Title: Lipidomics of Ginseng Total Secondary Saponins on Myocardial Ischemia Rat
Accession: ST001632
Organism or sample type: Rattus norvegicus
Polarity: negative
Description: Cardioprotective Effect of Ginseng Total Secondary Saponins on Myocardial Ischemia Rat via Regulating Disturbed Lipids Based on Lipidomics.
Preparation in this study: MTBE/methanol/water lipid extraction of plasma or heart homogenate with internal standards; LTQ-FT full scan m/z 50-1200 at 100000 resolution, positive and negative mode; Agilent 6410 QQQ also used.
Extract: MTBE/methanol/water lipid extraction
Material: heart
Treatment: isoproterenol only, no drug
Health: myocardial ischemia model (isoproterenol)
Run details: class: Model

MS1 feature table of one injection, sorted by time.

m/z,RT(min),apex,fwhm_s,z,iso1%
949.672,7.14,3.3e3,19,-,-
481.237,7.14,3.1e3,4,-,-
426.788,7.14,2.1e3,19,-,-
658.237,7.16,6.5e3,5,-,-
791.491,7.16,5.0e3,19,1,41
542.251,7.16,3.9e3,5,-,-
588.256,7.16,3.2e3,4,-,-
627.408,7.16,2.4e3,13,-,-
601.244,7.18,1.9e3,13,-,-
612.255,7.19,8.5e3,5,-,-
634.237,7.19,6.0e3,7,-,-
853.546,7.19,1.2e3,10,-,-
627.270,7.21,2.4e3,15,-,-
828.570,7.21,2.0e3,21,-,-
968.670,7.21,1.1e3,7,-,-
731.264,7.23,4.7e3,7,-,-
413.279,7.23,1.1e3,8,-,-
622.297,7.25,2.5e3,4,-,-
620.268,7.25,1.4e3,5,-,-
756.268,7.27,4.8e3,7,-,-
689.283,7.27,3.4e3,5,-,-
606.303,7.29,9.9e3,8,1,23
704.266,7.29,3.1e3,4,-,-
686.332,7.29,3.1e3,7,-,-
674.290,7.29,2.5e3,8,-,-
526.316,7.30,8.6e3,7,-,-
727.335,7.30,2.6e3,8,-,-
736.480,7.30,2.3e3,14,-,-
713.292,7.32,4.3e3,7,-,-
1103.726,7.32,1.8e3,7,-,-
603.271,7.34,1.4e4,16,1,31
520.269,7.34,9.9e3,5,1,20
623.260,7.34,6.2e3,5,-,-
691.249,7.34,2.1e3,7,-,-
571.289,7.36,1.0e4,7,-,-
643.247,7.36,4.8e3,5,-,-
662.331,7.36,3.1e3,7,-,-
450.263,7.38,2.9e3,4,-,-
531.273,7.39,1.4e4,5,1,27
715.471,7.39,6.9e3,28,1,38
1075.610,7.39,5.0e3,4,-,-
570.283,7.41,1.2e4,7,-,-
629.320,7.41,1.1e4,4,-,-
581.320,7.41,7.9e3,5,-,-
602.301,7.41,6.1e3,4,-,-
552.309,7.41,6.0e3,6,-,-
504.309,7.43,1.4e4,5,-,-
1199.650,7.43,1.3e4,6,-,-
1151.649,7.43,1.2e4,5,-,-
621.303,7.43,9.3e3,7,-,-
1108.625,7.46,6.9e3,4,-,-
1135.596,7.50,1.5e4,5,1,75
555.272,7.51,9.7e3,9,-,-
533.804,7.51,9.5e3,4,2,58
588.483,7.51,3.4e3,6,-,-
593.267,7.53,1.3e4,10,-,-
524.781,7.53,1.1e4,5,2,45
615.269,7.53,9.3e3,6,-,-
1050.528,7.53,6.3e3,5,-,-
1131.581,7.53,2.1e3,7,-,-
531.272,7.54,1.2e4,5,-,-
500.287,7.62,1.4e4,10,2,30
504.309,7.64,7.8e3,4,-,-
525.253,7.64,4.5e3,3,-,-
522.306,7.64,4.5e3,5,-,-
1111.597,7.66,1.3e4,6,1,80
1026.815,7.66,4.1e3,10,-,-
1135.598,7.67,1.0e4,6,-,-
1043.574,7.67,6.5e3,7,-,-
533.805,7.67,3.6e3,5,-,-
1043.536,7.67,3.4e3,11,-,-
1088.601,7.67,3.2e3,4,-,-
572.298,7.69,1.4e4,8,-,-
524.214,7.69,3.6e3,6,-,-
524.352,7.69,1.8e3,7,-,-
570.283,7.71,1.4e4,4,-,-
615.269,7.71,1.1e4,5,-,-
476.270,7.71,7.4e3,8,-,-
546.283,7.71,5.9e3,5,-,-
525.263,7.71,5.3e3,7,-,-
1083.569,7.71,4.3e3,5,-,-
524.372,7.71,2.7e3,7,-,-
588.423,7.71,2.1e3,5,-,-
544.265,7.72,1.2e4,12,-,-
953.563,7.72,8.6e3,5,-,-
621.304,7.72,4.6e3,10,-,-
636.251,7.76,6.6e3,6,-,-
1059.568,7.76,6.2e3,4,-,-
1091.533,7.76,5.1e3,5,-,-
1019.520,7.77,2.9e3,6,-,-
1052.581,7.79,9.3e3,6,-,-
501.301,7.79,2.4e3,14,-,-
1024.518,7.79,2.3e3,5,-,-
595.283,7.81,1.3e4,5,-,-
1063.596,7.81,1.1e4,6,1,54
563.238,7.81,1.0e4,5,-,-
1046.628,7.81,3.8e3,11,-,-
526.286,7.82,1.5e4,3,-,-
1103.649,7.82,7.4e3,5,-,-
971.610,7.82,6.7e3,6,-,-
